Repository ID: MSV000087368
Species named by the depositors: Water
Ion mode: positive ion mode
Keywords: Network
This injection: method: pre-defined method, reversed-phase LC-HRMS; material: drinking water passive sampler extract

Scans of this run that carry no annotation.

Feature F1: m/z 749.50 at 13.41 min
89.0601, 93
121.0133, 75
133.0868, 154
164.9852, 224
176.0934, 85
177.1118, 66
179.0004, 1000
180.0011, 135
180.9978, 76
184.0735, 282
194.9978, 83
249.0793, 328
250.0820, 67
251.0738, 66
263.0935, 254
264.0959, 92
373.2937, 85
417.2747, 68
601.4811, 744
602.4850, 460
603.4848, 239
738.5495, 124

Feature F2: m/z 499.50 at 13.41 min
71.0857, 733
81.0701, 634
89.0591, 970
101.0595, 753
109.1020, 683
123.0219, 1000
123.0807, 659
133.0868, 626
133.1009, 783
135.0813, 662
145.1006, 615
147.1160, 798
147.1185, 605
149.0220, 990
149.0955, 648
161.0947, 674
161.0973, 602
165.0927, 812
173.0948, 672
173.1310, 715
177.0928, 698
179.0004, 695

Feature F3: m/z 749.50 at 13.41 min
89.0591, 95
133.0868, 156
164.9852, 242
176.0921, 189
177.1118, 77
179.0018, 1000
180.0011, 129
180.9978, 109
184.0735, 357
194.9978, 83
249.0777, 339
250.0804, 127
263.0919, 258
373.2977, 101
417.2685, 77
601.4886, 868
602.4875, 445
603.4924, 172
604.4830, 97
604.4980, 80
625.5723, 96
738.5495, 173

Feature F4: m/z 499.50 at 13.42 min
71.0856, 768
89.0590, 855
95.0848, 935
123.0195, 823
133.0855, 1000
133.0996, 816
135.0788, 911
135.0812, 724
135.1168, 759
145.1017, 803
147.1159, 906
149.0231, 855
149.0966, 788
159.1165, 787
165.0886, 896
165.0913, 863
173.1322, 776
175.1116, 775
177.0900, 840
178.9989, 812
179.0016, 811
187.1108, 854

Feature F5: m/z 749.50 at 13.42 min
89.0590, 86
121.0132, 93
133.0855, 182
164.9851, 234
176.0906, 167
177.1117, 94
179.0016, 1000
179.9996, 145
184.0720, 349
194.9962, 111
249.0775, 367
263.0934, 227
264.0973, 75
265.0932, 75
373.2974, 135
417.2723, 75
601.4831, 795
602.4846, 514
603.4843, 195
604.4875, 97
738.5544, 151
739.5504, 88

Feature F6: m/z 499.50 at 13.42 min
81.0701, 814
89.0591, 879
95.0858, 671
101.0594, 689
121.0996, 695
123.0195, 970
123.0218, 656
123.0795, 726
133.0867, 746
133.0996, 662
133.1020, 668
135.1168, 867
137.0953, 686
147.0788, 615
149.0231, 1000
163.1122, 827
165.0900, 835
165.0926, 868
175.1103, 721
177.0900, 645
179.0003, 832
191.1059, 619

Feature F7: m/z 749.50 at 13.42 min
89.0591, 91
133.0867, 132
164.9851, 212
176.0920, 140
177.1117, 81
179.0003, 1000
180.0010, 184
180.9963, 100
184.0734, 338
194.9977, 97
249.0791, 358
263.0951, 337
373.2935, 99
417.2641, 89
601.4857, 924
602.4847, 535
603.4845, 224
603.4970, 242
604.4901, 84
625.5771, 120
738.5463, 167
739.5477, 119

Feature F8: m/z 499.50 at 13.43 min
71.0848, 549
89.0591, 594
95.0859, 624
101.0595, 513
121.1008, 576
123.0196, 642
123.0807, 495
133.0844, 562
133.0868, 548
133.1009, 717
135.0801, 665
135.1157, 513
137.0954, 507
147.0801, 559
149.0232, 1000
149.0954, 599
163.1110, 530
165.0914, 630
175.1131, 544
179.0004, 698
179.0031, 542
187.1109, 500

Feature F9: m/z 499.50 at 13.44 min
71.0849, 626
89.0601, 1000
95.0839, 517
121.0997, 568
121.1020, 633
123.0196, 625
123.0219, 579
123.0808, 606
133.0868, 713
133.1009, 740
135.0801, 938
135.1169, 649
145.1006, 604
149.0232, 752
149.0942, 625
161.0947, 659
163.1111, 541
165.0901, 680
173.1311, 535
175.1117, 612
178.9991, 586
179.0018, 672

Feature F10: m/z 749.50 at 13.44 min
89.0601, 74
121.0133, 66
133.0844, 99
164.9839, 199
176.0907, 86
177.1105, 73
179.0004, 1000
180.0025, 154
180.9978, 82
184.0736, 254
194.9950, 67
249.0777, 317
250.0788, 120
263.0919, 201
373.2958, 101
417.2686, 69
601.4837, 654
602.4827, 381
603.4849, 168
604.4830, 69
625.5750, 84
738.5607, 118

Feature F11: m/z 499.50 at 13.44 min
71.0857, 729
81.0701, 637
89.0591, 654
101.0595, 667
123.0196, 708
123.0796, 613
123.1159, 653
133.0856, 640
133.1009, 680
137.0955, 632
145.0994, 575
145.1018, 626
147.1148, 597
149.0245, 889
161.0960, 606
163.1124, 557
165.0914, 1000
173.0962, 602
173.1324, 585
175.1118, 923
179.0018, 942
185.0967, 600

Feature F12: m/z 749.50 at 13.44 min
133.0845, 142
164.9853, 204
176.0908, 118
177.1119, 66
179.0004, 1000
179.9998, 180
181.0006, 96
184.0722, 247
194.9964, 66
249.0809, 257
250.0820, 88
263.0970, 232
355.0683, 95
373.2938, 89
417.2665, 67
601.4863, 833
602.4902, 407
603.4825, 207
604.4906, 75
625.5751, 69
738.5525, 139
739.5594, 67

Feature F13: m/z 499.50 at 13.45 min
69.0698, 550
71.0849, 599
89.0591, 968
89.0611, 597
95.0849, 707
101.0585, 634
121.1020, 575
123.0208, 659
133.0868, 869
135.0789, 667
135.0825, 738
135.1169, 534
145.1018, 695
149.0232, 1000
149.0955, 681
151.1108, 554
161.0986, 590
165.0914, 822
173.1310, 726
179.0018, 786
187.1124, 542
205.1218, 577

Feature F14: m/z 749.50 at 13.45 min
133.0844, 159
133.0868, 152
164.9826, 156
164.9852, 253
164.9879, 216
176.0907, 146
179.0004, 1000
180.0012, 187
180.9978, 151
184.0722, 364
249.0777, 279
263.0919, 195
263.0969, 285
601.4837, 929
601.5037, 218
601.5087, 151
602.4826, 498
602.4876, 480
602.4926, 411
602.5027, 199
603.4824, 235
603.4899, 244

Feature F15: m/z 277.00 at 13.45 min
81.0691, 541
93.0687, 612
95.0858, 578
107.0861, 481
119.0834, 439
119.0856, 688
129.0690, 749
131.0847, 791
133.1007, 573
142.0765, 490
143.0866, 591
145.0991, 645
145.1016, 702
149.0230, 525
157.1020, 1000
159.0791, 415
159.1164, 683
169.1010, 527
171.1173, 457
201.0441, 500
201.0470, 452
229.1588, 863

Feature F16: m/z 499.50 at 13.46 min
71.0847, 597
81.0691, 560
89.0600, 756
95.0858, 575
101.0594, 620
109.1007, 544
121.1007, 663
123.0206, 694
131.0847, 638
133.0842, 716
133.0866, 781
133.0995, 511
135.1167, 591
147.1170, 568
149.0230, 955
149.0953, 586
159.1151, 548
161.0971, 614
163.1108, 568
165.0899, 1000
173.0945, 578
179.0001, 781

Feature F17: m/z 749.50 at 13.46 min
121.0131, 119
133.0866, 140
164.9837, 285
176.0918, 111
177.1116, 96
179.0001, 1000
180.0009, 227
180.9962, 141
184.0747, 356
194.9933, 95
249.0773, 495
250.0784, 108
263.0948, 345
264.0938, 109
373.2932, 161
417.2617, 105
601.4827, 962
602.4867, 574
603.4865, 280
604.4846, 79
625.5689, 130
662.5375, 85

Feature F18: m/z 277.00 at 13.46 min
81.0693, 555
95.0850, 564
105.0706, 637
107.0863, 449
119.0848, 683
119.0870, 450
129.0693, 648
131.0850, 686
133.0999, 677
143.0857, 598
145.1007, 914
147.0815, 472
147.1161, 550
149.0246, 596
157.1010, 1000
159.1168, 773
159.1194, 461
171.1164, 665
201.0460, 456
229.1593, 811
243.0689, 545
243.0721, 545

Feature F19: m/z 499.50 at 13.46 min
71.0858, 666
81.0702, 686
89.0592, 1000
101.0586, 756
121.1010, 648
123.0197, 643
133.0845, 742
133.0869, 710
135.0802, 718
135.0826, 767
145.1007, 770
147.1161, 832
149.0233, 853
161.0948, 844
163.1112, 732
165.0889, 750
165.0916, 772
175.1105, 655
179.0005, 900
187.1111, 683
201.1256, 647
229.1238, 702

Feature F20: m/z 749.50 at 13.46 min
133.0869, 127
164.9854, 283
177.1120, 69
179.0019, 1000
180.0013, 197
180.9966, 88
184.0723, 262
194.9980, 74
249.0779, 324
250.0806, 91
263.0955, 239
264.0945, 85
309.2800, 58
355.0685, 56
373.2980, 99
417.2689, 110
601.4816, 716
602.4881, 488
603.4854, 222
604.4885, 73
625.5729, 72
738.5502, 65

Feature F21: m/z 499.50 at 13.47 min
89.0591, 862
89.0610, 618
95.0849, 731
101.0595, 814
109.1019, 769
121.1019, 670
123.0196, 635
123.0796, 647
133.0856, 776
133.0997, 656
133.1021, 618
135.0801, 689
135.1169, 709
147.1160, 625
149.0232, 795
159.1166, 680
161.0947, 778
163.1097, 637
165.0901, 941
173.0961, 664
175.1117, 729
179.0004, 1000

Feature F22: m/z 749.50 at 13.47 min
89.0591, 65
121.0132, 75
133.0856, 137
164.9865, 261
179.0004, 1000
180.0011, 215
180.9978, 87
184.0735, 321
194.9963, 135
249.0792, 391
250.0787, 84
263.0952, 389
264.0925, 94
373.2917, 116
417.2684, 72
601.4810, 915
601.5185, 62
602.4849, 501
603.4872, 250
604.4854, 83
625.5799, 98
738.5521, 67

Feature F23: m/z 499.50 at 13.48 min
71.0857, 700
89.0591, 561
95.0859, 857
101.0595, 603
109.1009, 467
121.1008, 614
123.0196, 625
133.0856, 611
133.1009, 688
147.1160, 467
149.0232, 916
149.0257, 467
149.0954, 658
159.1166, 628
161.0973, 458
163.1110, 477
165.0901, 634
165.0927, 461
175.1104, 481
175.1131, 475
179.0004, 1000
179.0045, 523

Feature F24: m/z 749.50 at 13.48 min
89.0591, 82
121.0133, 120
133.0868, 115
164.9839, 237
177.1118, 91
179.0004, 1000
179.9997, 155
180.9964, 77
184.0735, 273
194.9964, 76
249.0776, 304
250.0803, 115
263.0952, 291
264.0942, 67
373.2957, 134
417.2643, 70
417.2726, 66
601.4810, 941
602.4875, 394
603.4848, 217
604.4854, 95
625.5774, 102

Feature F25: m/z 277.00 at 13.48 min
69.0699, 569
81.0693, 614
93.0699, 521
95.0850, 1000
105.0685, 556
105.0706, 524
107.0853, 741
109.0659, 527
119.0848, 664
121.1010, 650
131.0851, 689
133.0999, 818
133.1023, 733
143.0846, 711
145.1008, 765
147.1174, 500
149.0222, 556
157.0998, 713
157.1037, 524
159.1169, 763
169.1015, 504
243.0690, 567

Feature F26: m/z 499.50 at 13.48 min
71.0858, 596
95.0860, 694
101.0596, 696
107.0853, 620
109.1010, 814
121.1010, 583
123.0220, 572
133.0846, 558
133.0870, 566
133.0999, 699
135.0803, 686
147.0791, 575
147.1174, 605
149.0234, 543
149.0957, 1000
159.1156, 561
165.0903, 804
171.1165, 620
173.0964, 703
179.0006, 684
179.0034, 593
187.1112, 564

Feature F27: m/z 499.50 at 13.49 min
71.0857, 922
89.0601, 806
95.0859, 602
101.0606, 765
109.1009, 621
121.1020, 666
123.0208, 644
133.0856, 1000
133.1010, 906
135.0790, 633
135.0813, 846
145.1006, 605
149.0220, 897
159.0794, 662
159.1167, 648
161.1323, 626
163.1111, 784
165.0901, 892
175.1104, 725
178.9991, 769
179.0018, 724
187.1124, 586

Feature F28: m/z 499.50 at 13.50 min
71.0849, 581
85.1010, 608
89.0601, 658
95.0860, 548
101.0596, 596
109.1010, 506
123.0208, 814
123.0808, 495
133.0857, 663
133.0880, 537
133.1010, 524
135.0802, 601
145.1007, 500
147.1173, 585
149.0233, 848
149.0956, 720
159.1154, 569
165.0902, 776
175.1118, 581
179.0005, 1000
179.0032, 805
264.2669, 505

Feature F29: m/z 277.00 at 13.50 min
67.0537, 536
69.0698, 390
81.0692, 523
91.0530, 447
93.0689, 574
93.0708, 448
95.0850, 567
105.0705, 527
119.0858, 576
131.0838, 464
131.0861, 567
133.1010, 748
135.0802, 404
143.0845, 553
143.0857, 553
145.1006, 1000
147.1161, 445
157.1010, 716
157.1048, 397
159.1167, 685
171.1163, 544
173.0962, 398

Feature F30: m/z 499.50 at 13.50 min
71.0857, 787
89.0601, 944
95.0850, 606
101.0596, 639
109.1009, 488
121.1009, 578
123.0208, 574
133.0845, 670
133.1010, 707
135.0790, 590
135.1169, 578
137.0955, 539
147.1173, 632
149.0233, 999
161.0948, 596
161.1323, 619
163.1111, 640
165.0889, 562
173.0976, 486
173.1325, 534
175.1118, 602
179.0019, 1000

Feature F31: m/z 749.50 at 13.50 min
89.0592, 91
121.0133, 114
133.0845, 153
164.9840, 315
177.1119, 84
179.0005, 946
180.0026, 239
180.9979, 123
184.0736, 321
194.9965, 85
249.0762, 460
250.0789, 150
263.0937, 344
264.0960, 103
265.0886, 78
309.2763, 93
373.2939, 126
417.2687, 93
601.4839, 1000
602.4854, 601
603.4852, 252
604.4808, 82

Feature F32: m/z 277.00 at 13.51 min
79.0542, 665
81.0702, 696
93.0709, 593
95.0840, 656
95.0870, 654
105.0685, 631
107.0853, 763
119.0859, 757
121.1009, 646
131.0862, 678
133.1010, 783
145.1007, 1000
147.1161, 531
149.0246, 694
155.0854, 543
157.1010, 874
159.1180, 780
161.0987, 656
171.1163, 540
173.0962, 541
173.1325, 519
201.0459, 608

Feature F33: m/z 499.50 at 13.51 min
71.0858, 518
89.0601, 521
95.0850, 704
95.0870, 522
109.1010, 637
119.0847, 542
123.0208, 531
133.0857, 677
133.0998, 783
135.1170, 692
137.0083, 574
145.1019, 622
149.0221, 638
149.0956, 603
161.0948, 524
165.0902, 616
175.1118, 737
179.0005, 1000
179.0033, 920
179.1057, 602
187.1111, 584
191.1061, 723

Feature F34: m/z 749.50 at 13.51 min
89.0592, 83
121.0134, 59
133.0857, 153
164.9853, 312
177.1133, 69
179.0005, 1000
180.0013, 201
180.9979, 96
184.0751, 228
194.9951, 100
249.0778, 355
250.0757, 71
263.0938, 238
264.0927, 71
373.2940, 101
417.2688, 99
601.4840, 863
602.4855, 510
603.4903, 244
603.5128, 59
604.4858, 83
625.5779, 68

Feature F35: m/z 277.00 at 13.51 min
67.0536, 473
79.0541, 469
81.0691, 645
91.0538, 502
93.0697, 613
95.0848, 526
95.0868, 603
105.0683, 569
107.0851, 574
119.0856, 757
121.1018, 608
131.0836, 639
131.0871, 615
133.1008, 828
141.0688, 479
143.0842, 543
145.0992, 646
145.1016, 645
157.0995, 1000
159.1152, 905
159.1177, 656
171.1160, 505

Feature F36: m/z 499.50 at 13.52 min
71.0848, 925
89.0590, 699
95.0858, 696
101.0594, 657
109.1008, 774
121.0996, 715
123.0195, 663
123.0806, 690
133.0854, 882
133.0996, 708
135.0811, 962
135.1167, 787
145.0992, 659
147.1158, 808
149.0218, 842
149.0243, 728
149.0953, 760
159.1165, 794
165.0899, 791
175.1115, 667
179.0002, 1000
187.1094, 677

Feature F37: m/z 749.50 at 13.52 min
89.0600, 72
133.0854, 151
164.9837, 205
177.1116, 57
179.0002, 1000
179.9996, 171
180.9962, 104
184.0733, 233
194.9947, 87
249.0774, 332
250.0801, 88
263.0933, 250
264.0972, 65
373.2933, 88
417.2681, 78
431.2849, 53
601.4829, 788
602.4869, 398
603.4842, 227
604.4823, 75
625.5717, 75
672.4688, 54

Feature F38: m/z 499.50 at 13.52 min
71.0849, 563
89.0592, 756
109.1010, 485
123.0198, 485
123.0786, 547
133.0858, 594
133.0999, 467
135.0791, 877
135.0815, 688
135.1171, 566
137.0072, 471
145.1020, 497
147.1162, 585
149.0234, 1000
149.0957, 536
149.1318, 527
165.0890, 539
165.0916, 496
173.0950, 479
175.1106, 648
175.1133, 500
179.0020, 686

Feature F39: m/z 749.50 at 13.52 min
121.0123, 72
133.0869, 121
164.9841, 293
177.1120, 68
179.0006, 1000
180.0014, 218
180.9994, 126
184.0724, 249
194.9952, 91
249.0780, 442
250.0791, 93
263.0956, 257
264.0962, 91
373.2942, 92
417.2670, 92
601.4594, 73
601.4894, 757
602.4858, 397
602.5184, 79
603.4881, 197
604.4837, 77
672.4810, 63

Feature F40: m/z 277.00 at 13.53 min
81.0701, 732
91.0539, 633
93.0698, 823
95.0859, 812
105.0684, 614
105.0705, 533
107.0841, 691
107.0862, 550
119.0858, 877
121.0997, 507
121.1019, 583
129.0703, 571
131.0849, 850
133.1009, 597
142.0779, 527
143.0856, 598
145.0993, 828
147.1184, 528
157.1009, 1000
159.0831, 504
159.1166, 793
171.1162, 630

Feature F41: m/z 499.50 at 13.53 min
71.0848, 613
89.0591, 1000
95.0859, 867
109.1009, 560
123.1158, 547
133.0868, 640
133.1009, 754
135.0813, 723
145.1005, 598
145.1030, 601
147.1160, 604
149.0232, 865
149.0967, 708
159.1166, 640
161.0960, 677
163.0745, 601
163.1097, 668
163.1123, 877
165.0901, 793
171.1162, 537
173.0961, 531
179.0017, 861

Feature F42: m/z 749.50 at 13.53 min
133.0856, 145
164.9852, 279
177.1132, 66
179.0017, 1000
180.0011, 148
180.9978, 77
184.0721, 199
194.9963, 81
249.0808, 301
250.0819, 68
263.0935, 252
264.0958, 62
373.2976, 118
417.2685, 81
601.4860, 755
602.4850, 400
603.4872, 187
604.4954, 64
625.5799, 81
672.4667, 84
672.4774, 55

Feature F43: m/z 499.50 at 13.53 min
69.0698, 519
71.0857, 681
81.0701, 500
89.0600, 727
95.0858, 586
109.0998, 503
121.1008, 499
121.1030, 594
133.0855, 738
133.1008, 472
135.1168, 519
145.1005, 615
147.1172, 572
149.0219, 583
149.0244, 526
149.0954, 512
151.0756, 705
161.0946, 494
161.0985, 497
165.0926, 577
179.0003, 1000
310.3087, 529

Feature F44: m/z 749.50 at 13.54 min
133.0855, 111
164.9838, 198
164.9865, 193
179.0003, 1000
179.0085, 128
179.9983, 136
180.0011, 131
180.0052, 109
180.9963, 112
184.0735, 231
194.9949, 105
249.0775, 349
263.0934, 338
263.0984, 211
309.2778, 116
417.2662, 108
601.4858, 913
601.5033, 183
602.4847, 532
603.4846, 175
603.4896, 211
603.4971, 159

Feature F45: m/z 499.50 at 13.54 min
71.0848, 494
89.0591, 721
95.0859, 501
109.0998, 436
123.0807, 445
133.0856, 644
133.0879, 536
133.1009, 524
135.0801, 618
135.1157, 530
145.1018, 596
147.1172, 424
149.0244, 1000
149.1316, 440
159.1153, 531
159.1179, 435
161.0947, 532
164.9839, 430
165.0901, 519
165.0927, 516
175.1117, 423
179.0004, 770

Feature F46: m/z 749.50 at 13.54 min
89.0591, 87
121.0133, 75
133.0856, 170
164.9852, 244
179.0004, 1000
179.9997, 183
180.9964, 104
184.0721, 184
194.9963, 80
249.0776, 348
250.0787, 91
263.0952, 248
264.0975, 81
309.2797, 70
373.2957, 110
417.2664, 87
431.2853, 80
601.4860, 800
602.4875, 457
603.4872, 237
604.4854, 78
672.4668, 113

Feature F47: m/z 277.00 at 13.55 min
67.0537, 722
69.0690, 537
81.0701, 660
93.0689, 581
95.0859, 647
105.0695, 571
107.0842, 464
119.0847, 665
119.0869, 511
121.0998, 522
131.0849, 1000
133.0633, 519
133.1010, 876
135.0790, 474
143.0832, 468
145.0994, 650
145.1018, 703
149.0245, 536
157.1010, 566
159.1154, 909
159.1180, 729
201.0444, 585

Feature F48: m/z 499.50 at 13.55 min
71.0849, 661
89.0601, 672
109.0999, 514
109.1020, 489
121.1009, 503
123.0197, 467
133.0856, 710
133.0880, 581
133.0998, 534
137.0071, 519
145.1018, 485
149.0233, 704
149.1329, 525
159.0794, 481
159.1167, 522
165.0915, 625
171.1163, 491
173.0962, 693
173.1311, 499
175.1118, 462
177.0915, 504
179.0018, 1000

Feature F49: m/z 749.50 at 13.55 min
121.0144, 94
133.0845, 133
164.9853, 273
177.1105, 114
179.0005, 958
179.9998, 163
180.9965, 147
184.0722, 199
194.9964, 88
249.0794, 434
250.0788, 134
263.0953, 306
264.0960, 131
373.2939, 85
417.2645, 73
601.4838, 1000
602.4903, 536
603.4800, 204
604.4857, 82
625.5802, 93
672.4645, 129
673.4756, 69

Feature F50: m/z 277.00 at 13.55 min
67.0536, 590
69.0689, 674
69.0706, 668
81.0691, 854
81.0710, 673
88.0757, 592
93.0697, 897
95.0848, 816
106.0853, 685
107.0840, 613
119.0868, 708
131.0860, 727
133.0655, 762
133.1008, 853
143.0855, 665
145.1004, 894
147.1159, 631
149.0231, 599
157.1008, 1000
159.0804, 560
159.1165, 694
185.1326, 562

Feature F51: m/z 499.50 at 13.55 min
69.0689, 457
71.0848, 774
81.0691, 533
89.0590, 951
95.0848, 547
101.0584, 697
109.0997, 697
121.0996, 432
133.0855, 1000
133.0984, 472
133.1020, 477
137.0069, 423
145.0992, 437
147.1159, 453
149.0231, 634
159.1165, 545
161.0958, 628
163.1109, 433
165.0899, 505
173.0946, 501
179.0002, 931
187.1122, 456

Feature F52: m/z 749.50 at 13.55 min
121.0143, 65
133.0867, 113
164.9838, 204
177.1130, 86
179.0002, 1000
179.9996, 245
180.9990, 100
184.0734, 163
194.9976, 87
249.0791, 269
250.0785, 78
263.0933, 289
264.0956, 65
373.2934, 101
417.2640, 74
601.4830, 783
602.4895, 448
603.4793, 200
603.4943, 177
604.4899, 64
625.5743, 83
672.4662, 128

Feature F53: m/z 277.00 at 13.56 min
69.0690, 628
79.0542, 496
81.0702, 746
88.0758, 890
91.0540, 794
93.0689, 530
95.0850, 845
106.0855, 755
107.0852, 666
119.0858, 588
131.0850, 640
133.1010, 664
133.1033, 498
143.0857, 652
145.1019, 723
147.1161, 534
149.0220, 634
149.0245, 553
157.1010, 689
157.1035, 531
159.1167, 1000
201.0445, 491

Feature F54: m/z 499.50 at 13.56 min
71.0857, 593
81.0692, 521
85.1001, 443
89.0601, 798
95.0850, 539
101.0596, 506
109.1009, 459
123.0797, 388
133.0857, 784
133.0880, 604
135.0814, 399
135.1158, 484
135.1181, 482
147.1148, 413
149.0220, 1000
149.0956, 386
159.1167, 507
161.0948, 386
165.0915, 560
175.1118, 556
179.0019, 828
310.3090, 462

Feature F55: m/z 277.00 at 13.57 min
67.0545, 587
70.0648, 544
81.0693, 715
88.0749, 758
91.0540, 618
93.0689, 619
93.0709, 591
95.0840, 700
105.0695, 647
105.0716, 556
106.0866, 893
121.1009, 609
131.0850, 1000
133.0657, 595
133.0998, 541
133.1022, 608
143.0857, 715
145.1019, 797
149.0233, 544
157.1010, 556
159.1168, 916
227.2017, 583

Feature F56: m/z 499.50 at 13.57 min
71.0858, 768
81.0693, 676
89.0592, 1000
95.0850, 683
101.0596, 508
109.0999, 540
121.1021, 490
123.0209, 508
123.1159, 501
133.0857, 868
133.1010, 529
135.0790, 563
135.0814, 500
135.1170, 590
147.1174, 508
149.0246, 910
149.0943, 467
159.1168, 497
165.0902, 671
173.1325, 488
175.1119, 692
179.0005, 995

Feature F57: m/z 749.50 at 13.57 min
121.0134, 101
133.0845, 102
164.9841, 328
179.0019, 1000
179.9999, 151
184.0723, 168
184.0751, 212
194.9951, 119
249.0795, 397
263.0938, 327
263.1021, 122
309.2782, 123
373.2941, 139
601.4866, 996
601.5042, 179
602.4680, 104
602.4881, 567
602.4931, 498
603.4828, 208
603.4904, 207
672.4675, 180
672.4754, 156

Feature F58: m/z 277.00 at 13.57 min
67.0536, 597
81.0692, 714
88.0748, 759
91.0549, 437
93.0688, 599
95.0839, 453
105.0694, 585
106.0865, 900
107.0852, 453
119.0847, 899
131.0861, 651
133.0644, 873
133.1009, 692
141.0678, 446
141.0702, 472
143.0856, 487
145.1006, 1000
157.1009, 743
159.1166, 796
171.1149, 465
173.1324, 516
243.1737, 949

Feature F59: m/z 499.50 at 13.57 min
71.0848, 562
81.0692, 461
89.0591, 691
95.0839, 440
109.1009, 514
119.0858, 401
121.0997, 401
133.0844, 681
133.1021, 559
135.0777, 409
135.1157, 481
147.1172, 526
149.0245, 571
149.0955, 577
149.0980, 410
149.1328, 397
159.1153, 470
163.1110, 545
165.0901, 489
173.0961, 427
179.0004, 1000
185.1328, 456

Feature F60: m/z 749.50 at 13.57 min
133.0856, 109
164.9839, 222
179.0018, 1000
179.9998, 148
180.9964, 94
184.0735, 200
194.9964, 102
249.0793, 324
250.0804, 101
263.0936, 308
264.0959, 68
309.2797, 90
373.2977, 105
417.2706, 63
601.4836, 842
602.4825, 459
603.4899, 209
603.5049, 89
604.4830, 80
625.5775, 94
672.4669, 126
673.4728, 70
